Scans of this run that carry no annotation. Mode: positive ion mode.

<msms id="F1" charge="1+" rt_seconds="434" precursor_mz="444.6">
<mz>303.4 317.4 331.4 335.4 349.5 359.5 363.5 367.5 377.5 381.5 391.5 391.6 395.5 409.6 409.6 427.6 444.7 444.7</mz>
<y>0.237 0.273 0.305 0.235 0.451 0.228 0.353 0.349 0.585 0.370 0.305 0.259 0.542 1.000 0.457 0.571 0.110 0.228</y>
</msms>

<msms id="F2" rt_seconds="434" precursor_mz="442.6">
<mz>329.5 347.5 347.5 361.5 361.5 375.5 375.5 379.6 389.5 393.5 393.5 407.5 407.6 425.6 425.6 442.6 442.7</mz>
<y>0.353 0.369 0.392 0.272 0.284 0.300 0.500 0.280 0.483 0.370 0.446 0.611 1.000 0.380 0.695 0.305 0.214</y>
</msms>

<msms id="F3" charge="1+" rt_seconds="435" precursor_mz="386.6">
<mz>231.3 245.4 259.4 263.4 273.4 277.4 291.4 305.4 309.4 319.4 323.5 333.5 337.5 351.5 369.5 386.6 386.7</mz>
<y>0.349 0.328 0.264 0.282 0.316 0.282 0.612 0.439 0.327 0.443 0.466 0.391 0.490 1.000 0.636 0.653 0.253</y>
</msms>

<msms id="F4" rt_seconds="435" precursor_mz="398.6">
<mz>275.4 280.5 298.6 303.4 317.5 321.5 331.4 335.5 345.5 345.5 349.5 363.5 363.5 380.6 381.5 398.6 398.7 398.7</mz>
<y>0.122 0.363 0.181 0.226 0.197 0.176 0.190 0.209 0.136 0.130 0.190 0.397 0.170 0.112 0.406 0.176 1.000 0.152</y>
</msms>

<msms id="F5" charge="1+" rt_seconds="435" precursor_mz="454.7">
<mz>341.5 359.5 373.5 377.5 387.5 391.5 391.6 401.6 405.5 405.6 419.5 419.6 419.6 437.6 437.6 454.6 454.7 454.7</mz>
<y>0.309 0.437 0.383 0.239 0.373 0.264 0.377 0.458 0.252 0.421 0.387 1.000 0.251 0.434 0.820 0.265 0.460 0.124</y>
</msms>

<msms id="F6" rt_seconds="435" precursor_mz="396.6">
<mz>259.4 279.5 297.5 301.4 315.5 319.4 333.5 343.5 347.5 361.5 361.5 365.4 379.5 379.6 379.6 396.6 396.6 396.7</mz>
<y>0.251 1.000 0.586 0.300 0.328 0.323 0.361 0.264 0.368 0.587 0.530 0.145 0.707 0.602 0.286 0.470 0.263 0.163</y>
</msms>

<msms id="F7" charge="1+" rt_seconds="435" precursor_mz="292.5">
<mz>58.1 91.1 139.2 159.2 173.3 187.3 200.4 201.3 215.3 233.3 247.4 251.3 275.4 292.4 292.4 292.5 292.5 292.6</mz>
<y>0.118 0.499 0.023 0.031 0.029 0.036 0.318 0.027 0.038 0.044 0.038 0.017 0.043 0.032 0.042 0.058 1.000 0.029</y>
</msms>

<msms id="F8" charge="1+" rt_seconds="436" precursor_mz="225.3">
<mz>55.1 91.1 93.2 111.2 118.1 119.2 123.2 137.2 137.2 147.2 161.3 165.3 179.3 193.3 207.3 225.3 225.4 225.4</mz>
<y>0.029 0.049 0.053 0.047 0.022 0.087 0.064 0.053 0.071 0.193 0.072 0.365 0.075 0.077 0.089 1.000 0.046 0.065</y>
</msms>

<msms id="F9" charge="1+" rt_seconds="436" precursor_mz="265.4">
<mz>69.1 105.2 119.2 123.2 133.2 147.2 161.3 165.3 175.2 179.3 189.3 193.3 207.3 217.3 221.3 235.3 249.4</mz>
<y>0.117 0.302 0.318 0.329 0.297 0.378 0.460 0.305 0.324 0.241 1.000 0.264 0.599 0.367 0.347 0.461 0.499</y>
</msms>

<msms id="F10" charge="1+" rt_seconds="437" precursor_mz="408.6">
<mz>285.4 313.5 331.4 331.5 345.5 345.5 355.5 359.5 373.5 373.5 377.5 391.5 391.6 408.6 408.6 408.6 408.7</mz>
<y>0.036 0.042 0.042 0.034 0.049 0.043 0.034 0.035 0.054 0.069 0.042 0.078 0.107 0.089 0.065 1.000 0.027</y>
</msms>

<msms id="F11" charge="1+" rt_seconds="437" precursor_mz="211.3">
<mz>55.1 57.1 81.2 83.1 91.1 93.2 95.2 105.2 107.2 111.2 111.2 129.1 147.3 151.3 165.3 183.3 193.3 211.3</mz>
<y>0.293 0.421 0.350 0.242 0.280 0.318 0.299 0.359 0.407 0.300 0.330 0.045 0.481 0.260 0.490 0.905 0.248 1.000</y>
</msms>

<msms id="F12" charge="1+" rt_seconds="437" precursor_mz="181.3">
<mz>57.0 57.1 71.1 79.1 93.2 95.1 95.2 99.1 107.2 109.2 117.1 121.2 121.2 123.2 135.3 163.3 181.3 181.3</mz>
<y>0.041 0.114 0.072 0.068 0.127 1.000 0.065 0.063 0.153 0.194 0.118 0.064 0.194 0.606 0.059 0.151 0.078 0.289</y>
</msms>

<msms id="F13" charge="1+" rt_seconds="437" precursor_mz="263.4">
<mz>105.1 119.2 129.1 133.2 143.2 149.2 157.2 165.3 173.5 175.3 189.3 203.3 203.3 217.3 222.4 245.4 263.4 263.4</mz>
<y>0.065 0.073 0.119 0.264 0.276 0.088 1.000 0.116 0.157 0.097 0.066 0.086 0.196 0.102 0.080 0.102 0.255 0.210</y>
</msms>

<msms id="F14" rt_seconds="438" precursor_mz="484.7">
<mz>371.5 375.5 389.5 389.5 403.6 417.6 421.6 431.6 431.6 435.6 435.6 449.6 449.6 449.7 450.6 467.6 467.7 484.7</mz>
<y>0.373 0.276 0.322 0.420 0.365 0.457 0.271 0.547 0.361 0.342 0.436 0.434 1.000 0.348 0.322 0.286 0.647 0.262</y>
</msms>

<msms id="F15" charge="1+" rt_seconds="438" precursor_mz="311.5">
<mz>67.1 81.2 87.1 93.2 95.2 107.2 109.2 121.2 127.1 127.2 141.2 145.2 155.2 161.3 173.3 237.4 251.4 311.5</mz>
<y>0.047 0.067 0.051 0.045 0.070 0.071 0.118 0.055 0.047 0.041 0.044 0.040 0.049 0.040 0.038 0.108 0.038 1.000</y>
</msms>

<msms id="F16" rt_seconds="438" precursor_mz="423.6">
<mz>285.4 301.4 329.5 343.5 345.5 361.5 371.5 389.5 392.5 405.6 406.6 406.6 407.5 407.6 423.5 423.6 423.7</mz>
<y>0.390 0.343 0.353 0.373 0.380 0.430 0.438 1.000 0.336 0.402 0.463 0.330 0.441 0.946 0.464 1.000 0.214</y>
</msms>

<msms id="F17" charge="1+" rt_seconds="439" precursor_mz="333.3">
<mz>107.2 173.5 213.3 221.2 223.2 227.3 255.4 273.4 287.4 290.2 302.2 303.2 315.5 333.3 333.5 333.5 333.5 333.5</mz>
<y>0.044 0.053 0.031 0.188 0.162 0.031 0.030 0.041 0.031 0.035 1.000 0.061 0.041 0.071 0.069 0.041 0.050 0.207</y>
</msms>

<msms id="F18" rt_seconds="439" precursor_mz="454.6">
<mz>327.4 341.5 359.5 359.5 373.5 387.5 391.5 391.6 401.6 405.5 405.6 419.5 419.6 437.6 437.6 454.6 454.7</mz>
<y>0.262 0.295 0.274 0.492 0.396 0.463 0.337 0.380 0.420 0.314 0.439 0.489 1.000 0.517 0.763 0.327 0.359</y>
</msms>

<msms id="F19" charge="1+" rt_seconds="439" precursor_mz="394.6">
<mz>91.1 257.4 271.4 299.4 313.5 317.5 331.5 341.5 345.5 359.5 376.6 377.5 377.5 394.5 394.6 394.6 394.7</mz>
<y>0.288 0.318 0.280 0.390 0.290 0.379 0.580 0.292 0.447 0.852 0.297 0.328 1.000 0.564 0.681 0.985 0.442</y>
</msms>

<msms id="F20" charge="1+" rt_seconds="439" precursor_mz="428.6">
<mz>273.4 315.4 319.4 333.5 347.5 351.5 361.5 365.5 375.5 379.5 393.5 393.6 410.6 411.5 411.6 428.6 428.7 428.7</mz>
<y>0.294 0.320 0.238 0.497 0.356 0.330 0.477 0.421 0.448 0.663 1.000 0.316 0.251 0.256 0.800 0.320 0.280 0.198</y>
</msms>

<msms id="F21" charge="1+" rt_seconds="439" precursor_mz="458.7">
<mz>123.2 216.3 244.4 331.4 345.5 363.5 373.5 377.5 391.5 395.6 405.6 409.6 423.6 423.6 424.6 441.6 458.7 458.7</mz>
<y>0.310 0.898 0.751 0.239 0.301 0.344 0.273 0.326 0.523 0.291 0.434 0.537 0.994 0.273 0.245 0.413 0.148 1.000</y>
</msms>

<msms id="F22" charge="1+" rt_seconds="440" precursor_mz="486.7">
<mz>187.3 359.5 373.5 391.5 401.6 405.6 409.6 419.5 419.6 433.6 433.6 437.6 437.6 451.6 451.6 469.6 469.7 486.8</mz>
<y>0.455 0.393 0.414 0.569 0.404 0.401 0.357 0.665 0.516 0.526 0.688 0.695 0.335 1.000 0.984 0.454 0.310 0.263</y>
</msms>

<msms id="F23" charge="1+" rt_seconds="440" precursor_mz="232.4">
<mz>69.1 95.2 97.2 101.2 106.1 109.2 113.2 129.2 133.2 137.2 155.3 157.2 165.3 173.5 197.3 215.3 232.4</mz>
<y>0.189 0.079 0.260 0.255 0.013 0.018 0.111 1.000 0.017 0.016 0.493 0.139 0.024 0.016 0.050 0.245 0.018</y>
</msms>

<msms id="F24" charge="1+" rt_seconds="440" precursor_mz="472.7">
<mz>359.5 377.5 377.5 387.5 391.5 391.6 395.5 405.5 405.6 419.6 423.5 423.6 437.6 437.6 455.6 455.6 472.7 472.7</mz>
<y>0.391 0.339 0.508 0.328 0.349 0.328 0.323 0.439 0.660 0.612 0.422 0.486 0.579 1.000 0.348 0.375 0.152 0.323</y>
</msms>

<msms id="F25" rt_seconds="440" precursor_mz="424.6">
<mz>81.1 141.2 177.2 315.5 329.5 343.5 347.5 357.5 361.5 371.5 375.5 389.5 389.5 392.5 407.5 407.6 424.6 424.6</mz>
<y>0.440 0.417 0.497 0.245 0.543 0.369 0.400 0.312 0.478 0.324 0.400 0.305 1.000 0.248 0.437 0.994 0.505 0.659</y>
</msms>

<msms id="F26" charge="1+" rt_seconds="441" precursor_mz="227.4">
<mz>55.1 79.1 93.2 95.2 107.2 111.2 121.2 121.2 131.2 149.2 163.3 167.2 167.3 177.3 181.3 195.3 213.2 227.4</mz>
<y>0.028 0.105 0.228 0.082 0.182 1.000 0.210 0.230 0.150 0.812 0.081 0.106 0.134 0.130 0.105 0.361 0.033 0.083</y>
</msms>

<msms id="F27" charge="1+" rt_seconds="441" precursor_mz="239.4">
<mz>55.1 85.1 93.2 107.2 109.2 121.2 149.2 159.3 163.2 167.2 177.3 181.3 187.3 195.3 205.3 209.3 223.3 223.4</mz>
<y>0.076 0.204 0.336 0.563 0.292 0.641 1.000 0.281 0.434 0.766 0.593 0.784 0.256 0.378 0.930 0.300 0.457 0.605</y>
</msms>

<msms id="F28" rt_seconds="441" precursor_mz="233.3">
<mz>69.1 97.2 101.2 108.1 129.2 130.2 145.2 146.8 155.3 156.3 159.2 159.3 173.3 173.3 190.3 216.3 233.3 233.4</mz>
<y>0.233 0.267 0.229 0.130 0.741 0.567 0.360 0.069 0.261 0.355 0.161 0.186 0.192 0.159 1.000 0.408 0.341 0.157</y>
</msms>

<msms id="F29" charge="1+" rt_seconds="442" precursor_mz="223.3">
<mz>55.1 61.1 107.2 107.2 117.2 121.2 135.2 145.2 149.2 163.2 181.3 191.3 205.3 205.3 223.3 223.3 223.4 223.4</mz>
<y>0.048 0.039 0.110 0.052 0.050 0.189 0.201 0.056 1.000 0.231 0.061 0.073 0.042 0.054 0.152 0.057 0.061 0.063</y>
</msms>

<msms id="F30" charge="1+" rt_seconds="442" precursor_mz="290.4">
<mz>69.1 101.2 130.2 149.2 163.2 167.2 181.3 186.3 191.3 209.3 222.3 223.3 255.4 258.4 276.3 290.5 290.5</mz>
<y>0.241 0.097 0.196 0.288 0.141 0.175 0.232 0.171 0.081 0.198 0.192 1.000 0.085 0.146 0.015 0.281 0.073</y>
</msms>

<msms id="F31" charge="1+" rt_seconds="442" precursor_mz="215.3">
<mz>55.1 67.1 69.1 69.1 81.2 91.1 93.2 105.2 107.2 109.2 119.2 129.2 133.2 143.2 151.3 161.3 179.3 215.3</mz>
<y>0.058 0.203 0.013 0.067 0.144 0.301 0.076 0.188 0.177 0.333 0.079 0.079 1.000 0.067 0.527 0.224 0.098 0.922</y>
</msms>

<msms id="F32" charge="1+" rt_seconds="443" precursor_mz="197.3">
<mz>55.1 57.1 67.1 69.1 81.2 91.1 93.2 95.2 105.2 109.2 109.2 119.2 123.2 133.2 137.2 151.3 165.3 197.3</mz>
<y>0.128 0.412 0.306 0.065 0.239 0.374 0.231 0.197 0.273 0.299 0.333 0.221 0.676 0.596 0.519 0.254 1.000 0.206</y>
</msms>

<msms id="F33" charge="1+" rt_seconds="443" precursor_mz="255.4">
<mz>55.1 93.2 107.2 107.2 111.2 121.2 135.2 135.2 149.2 149.2 163.2 177.3 181.3 191.3 195.3 205.3 223.3 255.4</mz>
<y>0.067 0.095 0.276 0.130 0.160 0.327 0.073 0.333 1.000 0.122 0.466 0.259 0.411 0.194 0.318 0.168 0.958 0.093</y>
</msms>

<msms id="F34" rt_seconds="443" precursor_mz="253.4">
<mz>97.2 105.2 121.2 123.2 123.2 133.2 139.2 147.2 151.2 175.3 189.3 193.3 193.3 207.3 217.3 235.4 253.4</mz>
<y>0.198 0.165 0.168 0.118 0.351 0.153 0.263 0.145 0.227 0.195 0.210 0.202 0.265 0.419 0.445 1.000 0.507</y>
</msms>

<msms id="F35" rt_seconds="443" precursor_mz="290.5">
<mz>69.1 101.2 130.2 149.2 163.2 167.2 181.3 186.3 195.3 209.3 222.3 223.3 254.5 258.4 290.5 290.5</mz>
<y>0.548 0.223 0.465 0.238 0.203 0.182 0.219 0.436 0.136 0.209 0.458 1.000 0.151 0.314 0.677 0.255</y>
</msms>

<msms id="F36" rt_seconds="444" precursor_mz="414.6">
<mz>273.4 301.4 319.4 319.5 333.5 337.5 347.5 347.5 351.5 361.5 365.5 379.5 379.6 397.5 397.6 414.6 414.7 414.7</mz>
<y>0.330 0.301 0.575 0.313 0.301 0.485 0.476 0.405 0.470 0.420 0.648 1.000 0.782 0.753 0.457 0.312 0.602 0.163</y>
</msms>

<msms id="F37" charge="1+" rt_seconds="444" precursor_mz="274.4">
<mz>79.1 101.1 107.2 111.2 117.2 119.2 123.2 133.2 147.2 161.3 179.3 189.3 207.3 225.3 239.4 243.4 257.4 274.5</mz>
<y>0.054 0.027 0.060 0.051 0.054 0.186 0.027 0.085 0.061 0.339 1.000 0.118 0.310 0.442 0.038 0.302 0.120 0.041</y>
</msms>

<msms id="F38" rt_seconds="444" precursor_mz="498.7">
<mz>385.5 403.5 417.6 421.6 431.6 435.6 445.6 449.6 463.7 464.7 481.6 482.7 498.7</mz>
<y>0.320 0.497 0.389 0.296 0.526 0.282 0.578 0.509 1.000 0.318 0.605 0.199 0.314</y>
</msms>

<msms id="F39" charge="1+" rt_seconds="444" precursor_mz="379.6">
<mz>98.2 100.1 194.3 313.5 343.6 345.5 345.5 361.6 362.6 363.5 379.5 379.6 379.7</mz>
<y>0.018 0.005 0.011 0.013 0.018 0.011 0.010 0.225 0.040 0.016 0.015 1.000 0.005</y>
</msms>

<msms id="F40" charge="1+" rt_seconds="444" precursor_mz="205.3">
<mz>69.1 91.1 105.2 117.2 119.2 121.2 131.2 135.3 144.2 145.2 159.3 163.3 164.3 177.3 187.3 205.3 205.3 205.3</mz>
<y>0.037 0.015 0.027 0.019 0.027 0.018 0.028 0.032 0.031 0.064 0.101 0.047 0.031 0.023 0.171 0.008 0.026 1.000</y>
</msms>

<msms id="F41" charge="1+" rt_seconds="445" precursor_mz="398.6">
<mz>190.3 287.4 305.4 305.4 319.5 323.4 333.5 337.5 337.5 347.5 351.5 351.5 365.5 365.5 383.5 383.5</mz>
<y>1.000 0.205 0.213 0.282 0.235 0.207 0.255 0.258 0.215 0.276 0.291 0.245 0.276 0.585 0.302 0.427</y>
</msms>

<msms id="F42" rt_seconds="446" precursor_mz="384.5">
<mz>247.3 261.4 275.4 289.4 289.4 303.5 307.4 317.5 321.5 321.5 331.5 335.4 349.5 349.5 367.5 367.5</mz>
<y>0.409 0.451 0.376 0.631 0.495 0.569 0.658 0.445 0.596 0.505 0.656 0.771 0.950 1.000 0.977 0.778</y>
</msms>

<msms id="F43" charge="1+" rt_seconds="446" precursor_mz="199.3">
<mz>94.2 97.2 98.2 106.2 115.1 120.2 121.2 122.2 123.2 124.2 136.3 138.1 140.3 146.2 164.3 171.3 173.5 182.3</mz>
<y>0.237 0.146 0.219 0.188 0.284 0.477 0.248 1.000 0.152 0.379 0.159 0.114 0.293 0.478 0.507 0.210 0.347 0.508</y>
</msms>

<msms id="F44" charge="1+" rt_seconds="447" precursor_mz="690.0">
<mz>173.5 176.3 177.3 206.3 234.3 601.9 602.9 689.9 690.0</mz>
<y>0.076 0.134 0.022 0.035 0.014 0.231 0.102 0.006 1.000</y>
</msms>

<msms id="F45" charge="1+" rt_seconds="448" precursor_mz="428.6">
<mz>273.4 315.4 319.4 333.5 343.5 347.5 351.5 361.5 365.5 375.5 379.5 393.5 393.6 411.5 411.6 428.6 428.7</mz>
<y>0.292 0.326 0.280 0.427 0.239 0.362 0.430 0.543 0.308 0.418 0.566 1.000 0.309 0.266 0.807 0.322 0.201</y>
</msms>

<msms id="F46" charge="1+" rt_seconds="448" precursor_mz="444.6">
<mz>289.4 317.4 331.4 335.4 349.5 363.5 367.5 377.5 377.5 381.5 391.5 391.6 395.5 409.6 409.6 427.6 444.7 444.7</mz>
<y>0.294 0.281 0.313 0.271 0.580 0.417 0.302 0.573 0.290 0.354 0.324 0.345 0.529 1.000 0.485 0.568 0.166 0.250</y>
</msms>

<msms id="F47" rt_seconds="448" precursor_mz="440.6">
<mz>299.4 317.5 327.4 345.5 359.5 363.5 373.5 377.5 387.5 387.6 391.5 405.6 405.6 423.6 423.6 440.6 440.7</mz>
<y>0.289 0.268 0.340 0.556 0.381 0.393 0.516 0.425 0.357 0.251 0.584 1.000 0.498 0.978 0.312 0.503 0.156</y>
</msms>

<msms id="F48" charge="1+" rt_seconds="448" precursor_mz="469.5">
<mz>81.1 91.1 117.2 139.2 140.2 141.2 153.2 183.2 221.2 222.2 403.4 434.6 435.6 451.5 452.5 452.6 453.6 469.5</mz>
<y>0.730 0.127 0.070 0.201 0.152 0.652 0.150 0.163 1.000 0.070 0.105 0.076 0.110 0.338 0.084 0.078 0.067 0.738</y>
</msms>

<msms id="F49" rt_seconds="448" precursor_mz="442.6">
<mz>287.4 329.5 347.5 347.5 361.5 365.5 375.5 379.5 379.6 389.5 393.5 393.5 407.5 407.6 425.6 425.6 442.7</mz>
<y>0.279 0.347 0.261 0.422 0.366 0.294 0.502 0.287 0.298 0.507 0.310 0.498 0.487 1.000 0.380 0.633 0.142</y>
</msms>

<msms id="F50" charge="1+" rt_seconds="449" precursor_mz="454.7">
<mz>343.5 361.5 361.5 375.5 375.6 379.5 389.5 389.5 393.5 403.6 407.5 407.6 421.6 421.6 439.6 439.6</mz>
<y>0.329 0.558 0.334 0.412 0.326 0.359 0.550 0.418 0.532 0.503 0.678 0.350 1.000 0.902 0.810 0.469</y>
</msms>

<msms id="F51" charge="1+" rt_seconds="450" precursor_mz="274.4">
<mz>107.2 111.2 115.2 119.2 133.2 143.2 147.2 151.3 161.3 171.3 179.3 189.3 197.3 207.3 225.3 239.4 257.4</mz>
<y>0.032 0.093 0.021 0.063 0.081 0.030 0.059 0.083 0.299 0.030 0.831 0.305 0.093 0.525 1.000 0.038 0.031</y>
</msms>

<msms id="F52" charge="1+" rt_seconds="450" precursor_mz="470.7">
<mz>81.1 141.2 221.2 223.2 315.4 357.5 375.5 389.5 393.5 403.5 407.6 417.6 417.6 421.6 435.6 435.6 453.6 470.7</mz>
<y>0.464 0.397 0.242 0.374 0.250 0.295 0.424 0.276 0.267 0.500 0.346 0.386 0.326 0.639 1.000 0.414 0.551 0.304</y>
</msms>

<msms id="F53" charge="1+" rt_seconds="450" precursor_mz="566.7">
<mz>83.2 86.1 114.2 115.2 144.2 145.2 471.6 485.7 513.7 517.7 521.6 522.6 531.7 531.8 549.7 566.7 566.8 566.8</mz>
<y>0.085 0.150 1.000 0.065 0.587 0.048 0.041 0.036 0.058 0.041 0.158 0.041 0.094 0.076 0.080 0.930 0.049 0.051</y>
</msms>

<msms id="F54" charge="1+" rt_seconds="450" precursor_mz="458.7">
<mz>303.4 317.5 331.4 345.5 363.5 373.5 377.5 381.5 391.5 395.6 405.6 409.6 423.6 423.6 424.6 441.6 458.7 458.7</mz>
<y>0.243 0.252 0.300 0.356 0.461 0.274 0.271 0.221 0.612 0.284 0.366 0.567 1.000 0.341 0.237 0.510 0.172 0.192</y>
</msms>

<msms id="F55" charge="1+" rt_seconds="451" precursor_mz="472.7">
<mz>333.5 347.5 361.5 361.5 379.5 389.5 393.5 407.5 407.6 411.6 421.6 421.6 425.6 439.6 439.6 457.6</mz>
<y>0.308 0.330 0.448 0.295 0.635 0.438 0.325 0.771 0.485 0.359 0.342 0.481 0.718 1.000 0.628 0.360</y>
</msms>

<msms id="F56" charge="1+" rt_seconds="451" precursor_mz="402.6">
<mz>229.3 247.3 275.4 279.4 289.4 293.4 307.4 325.5 335.4 335.5 339.5 349.5 353.5 367.5 367.5 385.5 402.7 402.7</mz>
<y>0.041 0.061 0.053 0.061 0.053 0.059 0.095 0.082 0.083 0.048 0.072 0.052 0.113 0.107 0.083 0.080 1.000 0.026</y>
</msms>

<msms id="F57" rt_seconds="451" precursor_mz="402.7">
<mz>247.3 265.4 275.4 289.4 293.4 307.4 321.5 325.5 335.4 335.5 339.5 349.5 353.5 367.5 367.5 385.5 402.7 402.7</mz>
<y>0.069 0.058 0.078 0.067 0.067 0.114 0.066 0.097 0.102 0.072 0.076 0.069 0.117 0.122 0.125 0.067 1.000 0.030</y>
</msms>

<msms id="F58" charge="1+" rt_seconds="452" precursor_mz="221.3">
<mz>85.1 95.1 99.1 105.2 119.2 121.2 133.2 135.2 137.2 161.3 163.2 175.3 177.3 189.2 193.3 203.3 221.3 221.3</mz>
<y>0.076 0.137 0.209 0.167 0.188 0.147 0.166 0.330 0.248 0.426 1.000 0.227 0.159 0.070 0.214 0.271 0.120 0.778</y>
</msms>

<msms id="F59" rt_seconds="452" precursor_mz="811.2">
<mz>131.9 139.3 163.1 173.5 173.5 183.2 187.2 188.2 194.3 200.9 207.0 254.4 286.4 289.0 684.1 732.9 800.5 811.2</mz>
<y>0.084 0.075 0.078 0.172 1.000 0.077 0.085 0.092 0.084 0.095 0.100 0.096 0.096 0.091 0.099 0.098 0.121 0.117</y>
</msms>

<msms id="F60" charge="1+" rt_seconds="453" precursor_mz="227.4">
<mz>55.1 67.1 79.1 81.2 91.1 93.2 107.2 121.2 125.2 125.2 131.2 139.2 149.2 153.2 167.3 195.3 213.2 213.3</mz>
<y>0.160 0.152 0.180 0.238 0.317 0.261 0.385 0.500 0.164 0.564 0.515 0.358 0.535 0.733 0.702 1.000 0.460 0.347</y>
</msms>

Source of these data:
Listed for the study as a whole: Synechococcus, environmental samples
MS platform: Orbitrap ID-X
Extract: PPL solid-phase extraction
Method: Orbitrap ID-X, positive mode, MS2
Data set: DOM Interlab-LCMS 2021 - lab13
